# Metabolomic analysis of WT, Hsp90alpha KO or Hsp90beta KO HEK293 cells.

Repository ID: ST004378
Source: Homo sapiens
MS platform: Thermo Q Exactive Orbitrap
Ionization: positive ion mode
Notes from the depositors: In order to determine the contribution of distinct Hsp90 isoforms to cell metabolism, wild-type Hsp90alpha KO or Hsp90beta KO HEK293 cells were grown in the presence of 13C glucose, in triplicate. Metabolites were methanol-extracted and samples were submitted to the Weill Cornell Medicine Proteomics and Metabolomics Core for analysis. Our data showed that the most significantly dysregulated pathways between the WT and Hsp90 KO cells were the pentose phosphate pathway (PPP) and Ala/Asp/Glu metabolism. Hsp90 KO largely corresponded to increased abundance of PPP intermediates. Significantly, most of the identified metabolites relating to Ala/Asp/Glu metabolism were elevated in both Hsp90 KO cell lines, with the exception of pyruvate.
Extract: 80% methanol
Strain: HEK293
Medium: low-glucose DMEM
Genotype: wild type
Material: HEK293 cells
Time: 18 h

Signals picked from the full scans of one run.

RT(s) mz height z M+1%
642 320.091 3.6e5 - -
642 231.097 3.2e5 - -
642 307.059 2.4e5 - -
642 329.041 1.5e5 - -
642 389.177 1.5e5 - -
642 404.056 1.0e5 - -
642 359.192 9.8e4 - -
642 133.097 6.4e4 - -
642 137.046 5.6e4 - -
642 243.043 5.4e4 - -
642 420.259 4.3e4 - -
642 189.087 4.2e4 - -
642 168.077 3.5e4 - -
643 164.092 2.5e5 - -
643 204.086 2.3e5 - -
643 284.080 1.7e5 - -
643 233.113 1.5e5 - -
643 451.240 1.4e5 - -
643 342.073 1.4e5 - -
643 290.065 1.3e5 - -
643 347.085 1.3e5 - -
643 240.117 1.3e5 - -
643 234.077 1.1e5 - -
643 144.065 1.1e5 - -
643 473.119 1.0e5 - -
643 107.047 1.0e5 - -
643 234.097 8.5e4 - -
643 253.079 7.6e4 - -
643 200.103 7.5e4 - -
643 149.071 5.4e4 - -
643 385.128 5.2e4 - -
643 191.128 4.6e4 - -
643 359.156 4.5e4 - -
643 156.102 3.7e4 - -
644 252.107 2.5e5 - -
644 300.082 2.4e5 - -
644 177.100 1.2e5 - -
644 113.071 1.2e5 - -
644 175.119 1.1e5 - -
644 404.161 1.1e5 - -
644 162.076 1.1e5 - -
644 214.059 1.0e5 - -
644 294.061 8.5e4 - -
644 99.055 7.4e4 - -
644 136.112 7.2e4 - -
644 232.118 7.1e4 - -
644 143.082 6.5e4 - -
644 168.096 5.6e4 - -
645 331.069 2.9e5 - -
645 260.074 2.2e5 - -
645 330.073 1.5e5 - -
645 98.983 9.4e4 - -
645 82.048 8.1e4 - -
645 195.122 6.7e4 - -
645 213.142 5.9e4 - -
645 97.040 5.7e4 - -
647 226.101 2.8e5 - -
647 220.082 2.4e5 - -
647 514.177 1.5e5 - -
647 103.087 1.5e5 - -
647 370.052 1.4e5 - -
647 353.051 1.2e5 - -
647 243.109 1.2e5 - -
647 869.164 1.2e5 - -
647 309.087 9.6e4 - -
647 117.102 8.1e4 - -
647 194.117 8.0e4 - -
648 222.029 2.9e5 - -
648 359.168 2.0e5 - -
648 251.069 1.9e5 - -
648 461.165 1.3e5 - -
648 286.590 1.2e5 - -
648 399.129 1.1e5 - -
648 229.227 5.4e4 - -
649 294.580 2.1e5 - -
649 553.118 2.0e5 - -
649 492.195 1.6e5 - -
650 184.007 2.9e5 - -
650 102.091 2.3e5 - -
650 386.112 2.1e5 - -
651 534.146 3.5e5 - -
651 561.195 3.2e5 - -
651 379.118 2.7e5 - -
651 535.150 2.1e5 - -
651 378.123 1.6e5 - -
652 184.099 3.4e5 - -
652 104.106 2.5e5 - -
652 714.202 2.2e5 - -
652 352.083 1.7e5 - -
652 744.261 1.6e5 - -
652 73.377 1.4e5 - -
652 130.674 1.2e5 - -
652 652.728 1.1e5 - -
654 184.047 3.1e5 - -
654 242.126 3.0e5 - -
654 562.184 2.5e5 - -
654 145.639 2.2e5 - -
654 130.676 2.2e5 - -
654 163.015 1.8e5 - -
654 71.073 1.7e5 - -
654 288.074 8.9e4 - -
654 80.973 8.8e4 - -
655 351.080 3.4e5 - -
655 184.038 2.5e5 - -
655 100.323 2.2e5 - -
655 274.123 1.6e5 - -
655 824.803 1.0e5 - -
655 92.136 7.7e4 - -
655 121.805 7.4e4 - -
655 91.433 5.7e4 - -
656 135.001 2.7e5 - -
656 100.325 2.2e5 - -
656 130.679 1.5e5 - -
656 84.177 9.3e4 - -
657 703.747 2.3e5 - -
657 163.018 2.1e5 - -
657 265.715 1.7e5 - -
657 441.825 1.1e5 - -
657 696.204 9.6e4 - -
657 84.174 7.3e4 - -
658 91.783 3.5e5 - -
658 540.003 2.1e5 - -
659 803.024 2.1e5 - -
659 163.023 1.0e5 - -
659 100.809 7.7e4 - -
661 86.096 3.5e5 - -
661 136.076 1.6e5 - -
661 522.175 1.5e5 - -
662 84.064 1.9e5 - -
662 184.417 1.5e5 - -
663 827.765 2.5e5 - -
663 162.022 2.2e5 - -
663 183.733 1.9e5 - -
663 982.308 9.4e4 - -
663 76.020 8.2e4 - -
664 308.067 3.0e5 - -
664 84.044 2.4e5 - -
664 77.021 2.1e5 - -
665 98.983 3.5e5 - -
665 76.021 2.4e5 - -
665 291.064 1.5e5 - -
665 77.248 5.6e4 - -
665 900.765 5.3e4 - -
667 165.051 2.0e5 - -
667 105.042 1.9e5 - -
667 184.108 1.8e5 - -
667 404.236 1.2e5 - -
668 889.772 2.1e5 2 75
668 122.257 1.8e5 - -
669 463.125 2.4e5 - -
669 922.257 2.1e5 - -
669 952.282 6.3e4 - -
669 159.157 6.0e4 - -
670 399.144 2.1e5 - -
670 184.128 1.7e5 - -
670 184.021 1.4e5 - -
670 173.092 6.6e4 - -
670 138.055 5.2e4 - -
671 235.022 2.0e5 - -
671 369.118 1.2e5 - -
671 282.118 1.1e5 - -
671 124.039 5.9e4 - -
672 153.077 2.8e5 - -
672 331.126 1.8e5 - -
672 162.022 1.8e5 - -
672 121.669 1.6e5 - -
674 290.080 7.4e4 - -
674 429.056 7.2e4 - -
675 130.055 3.3e5 - -
675 90.091 2.7e5 - -
675 189.087 2.6e5 - -
675 184.140 1.8e5 - -
675 131.047 1.7e5 - -
675 184.329 1.4e5 - -
675 170.093 1.1e5 - -
675 331.002 5.3e4 - -
676 252.107 2.6e5 - -
676 134.063 2.4e5 - -
676 784.243 1.8e5 - -
676 202.180 1.6e5 - -
676 176.103 1.6e5 - -
676 86.353 1.0e5 - -
676 101.751 5.4e4 - -
676 103.062 5.1e4 - -
676 78.151 4.7e4 - -
677 107.070 1.2e5 - -
677 73.707 4.0e4 - -
678 279.129 2.2e5 - -
678 86.096 1.9e5 - -
678 159.113 1.6e5 - -
678 85.028 1.2e5 - -
678 124.059 5.5e4 - -
678 91.324 4.8e4 - -
679 172.060 2.0e5 - -
679 148.076 1.9e5 - -
679 276.084 1.9e5 - -
679 137.071 1.2e5 - -
679 184.101 1.1e5 - -
679 118.123 1.1e5 - -
679 123.100 1.0e5 - -
679 148.081 1.0e5 - -
679 235.390 9.2e4 - -
679 148.028 4.9e4 - -
681 316.076 3.2e5 - -
681 471.141 2.7e5 - -
681 130.045 2.7e5 - -
681 166.097 1.7e5 - -
681 316.133 1.3e5 - -
681 222.029 1.1e5 - -
681 115.095 1.1e5 - -
681 148.021 9.6e4 - -
681 617.139 8.2e4 - -
681 440.145 5.4e4 - -
681 152.082 3.7e4 - -
682 595.158 2.3e5 1 30
682 151.064 1.8e5 - -
682 148.042 1.4e5 - -
682 184.048 8.9e4 - -
682 75.031 8.8e4 - -
682 194.048 6.7e4 - -
682 414.163 3.1e4 - -
683 293.091 1.7e5 - -
683 206.048 1.6e5 - -
683 208.092 1.4e5 - -
683 274.068 1.3e5 - -
683 270.064 9.2e4 - -
683 148.109 8.3e4 - -
683 148.096 7.8e4 - -
683 480.113 7.2e4 - -
683 120.056 4.3e4 - -
683 259.190 3.3e4 - -
684 154.017 1.7e5 - -
684 623.160 1.6e5 - -
684 310.056 1.5e5 - -
684 347.167 1.3e5 - -
684 170.039 7.6e4 - -
684 333.060 7.2e4 - -
684 317.083 6.5e4 - -
684 645.141 6.2e4 - -
684 758.220 5.9e4 - -
684 349.117 5.5e4 - -
684 437.134 3.5e4 - -
685 346.047 2.1e5 - -
685 493.122 1.8e5 - -
685 192.024 1.2e5 - -
685 136.050 9.5e4 - -
685 232.101 8.1e4 - -
685 602.180 8.0e4 - -
685 290.079 6.2e4 - -
685 365.112 5.8e4 - -
685 361.089 2.7e4 - -
686 353.108 2.6e5 - -
686 170.042 1.1e5 - -
686 148.049 1.0e5 - -
686 201.087 8.2e4 - -
686 214.091 7.8e4 - -
686 521.124 5.2e4 - -
686 304.248 5.1e4 - -
686 133.041 4.8e4 - -
688 111.055 1.3e5 - -
688 389.121 1.2e5 - -
688 489.114 1.1e5 - -
688 535.121 9.3e4 - -
688 101.071 8.5e4 - -
688 293.084 5.3e4 - -
688 117.066 4.7e4 - -
689 207.058 1.2e5 - -
689 171.095 7.6e4 - -
689 412.042 5.8e4 - -
689 169.133 5.5e4 - -
689 159.076 5.3e4 - -
689 160.034 2.7e4 - -
690 768.122 3.0e5 1 26
690 148.079 1.8e5 - -
690 232.140 1.4e5 - -
690 204.134 1.1e5 - -
690 206.077 1.0e5 - -
690 315.149 8.2e4 - -
690 125.090 5.6e4 - -
690 162.022 4.8e4 - -
690 375.090 4.3e4 - -
691 451.167 9.9e4 - -
691 493.091 8.4e4 - -
691 186.034 7.8e4 - -
691 277.103 7.7e4 - -
691 790.103 5.9e4 - -
691 400.146 5.1e4 - -
691 138.066 4.5e4 - -
691 474.169 4.2e4 - -
691 102.131 4.1e4 - -
692 304.114 2.8e5 1 16
692 308.109 1.5e5 - -
692 452.187 1.0e5 - -
692 97.076 6.7e4 - -
692 178.008 6.1e4 - -
692 319.045 5.4e4 - -
692 98.060 5.3e4 - -
692 359.148 4.8e4 - -
692 653.121 4.3e4 - -
692 185.165 3.8e4 - -
694 88.039 2.6e5 - -
694 326.095 1.9e5 - -
694 157.061 1.3e5 - -
694 333.086 9.2e4 - -
694 258.074 9.0e4 - -
694 194.118 8.9e4 - -
694 158.117 6.3e4 - -
694 242.063 6.3e4 - -
694 76.021 6.2e4 - -
694 162.112 5.4e4 - -
694 540.160 5.1e4 1 38
694 305.172 4.7e4 - -
695 137.055 2.1e5 - -
695 352.054 1.5e5 - -
695 116.034 1.5e5 - -
695 328.125 1.2e5 - -
695 519.178 8.6e4 - -
695 318.048 8.3e4 - -
695 323.101 8.3e4 - -
695 74.024 7.5e4 - -
695 260.197 7.3e4 - -
695 299.085 6.2e4 - -
695 487.180 6.2e4 - -
695 366.070 5.6e4 - -
695 186.112 5.0e4 - -
695 156.113 4.9e4 - -
695 133.097 4.7e4 - -
696 380.130 2.8e5 1 15
696 226.101 1.2e5 - -
696 175.071 8.6e4 - -
696 177.062 8.4e4 - -
696 260.114 7.6e4 - -
696 124.039 7.3e4 - -
696 140.082 4.6e4 - -
696 350.093 3.9e4 - -
697 105.042 3.2e5 - -
697 171.113 2.8e5 - -
697 319.161 2.1e5 - -
697 306.075 1.7e5 - -
697 438.124 9.9e4 - -
697 215.158 7.8e4 - -
697 193.144 7.7e4 - -
697 507.111 7.1e4 - -
697 271.032 7.1e4 - -
697 182.081 7.0e4 - -
697 340.081 7.0e4 - -
697 238.092 6.7e4 - -
697 184.109 5.6e4 - -
697 177.033 5.3e4 - -
697 349.073 5.3e4 - -
697 266.094 5.2e4 - -
697 186.185 5.2e4 - -
697 192.077 5.2e4 - -
697 121.069 5.0e4 - -
697 416.142 4.9e4 - -
697 94.053 4.8e4 - -
697 562.142 4.3e4 - -
697 527.158 4.1e4 - -
697 222.107 4.0e4 - -
697 211.096 3.9e4 - -
698 203.053 2.7e5 - -
698 234.077 2.5e5 - -
698 244.079 2.5e5 - -
698 337.124 1.7e5 - -
698 199.044 1.5e5 - -
698 132.065 1.1e5 - -
698 271.090 1.1e5 - -
698 110.071 9.6e4 - -
698 154.097 9.1e4 - -
698 449.116 8.2e4 - -
698 290.085 7.9e4 - -
698 139.050 7.3e4 - -
698 383.116 6.9e4 - -
698 322.070 6.9e4 - -
698 264.090 6.1e4 - -
698 241.079 6.0e4 - -
698 198.097 5.9e4 - -
698 142.086 5.7e4 - -
698 207.088 5.6e4 - -
698 150.091 5.5e4 - -
698 304.032 5.5e4 - -
698 345.084 5.2e4 - -
698 301.043 4.9e4 - -
698 165.113 4.7e4 - -
698 140.107 3.9e4 - -
700 204.087 3.1e5 - -
700 395.119 2.0e5 - -
700 268.102 2.0e5 - -
700 228.027 1.3e5 - -
700 410.140 1.3e5 - -
700 308.066 8.0e4 - -
700 210.107 7.1e4 - -
700 265.094 6.3e4 - -
700 184.089 5.7e4 - -
700 320.065 5.5e4 - -
700 464.235 5.4e4 - -
700 219.134 5.4e4 - -
700 330.046 4.7e4 - -
700 157.074 4.1e4 - -
700 263.061 4.1e4 - -
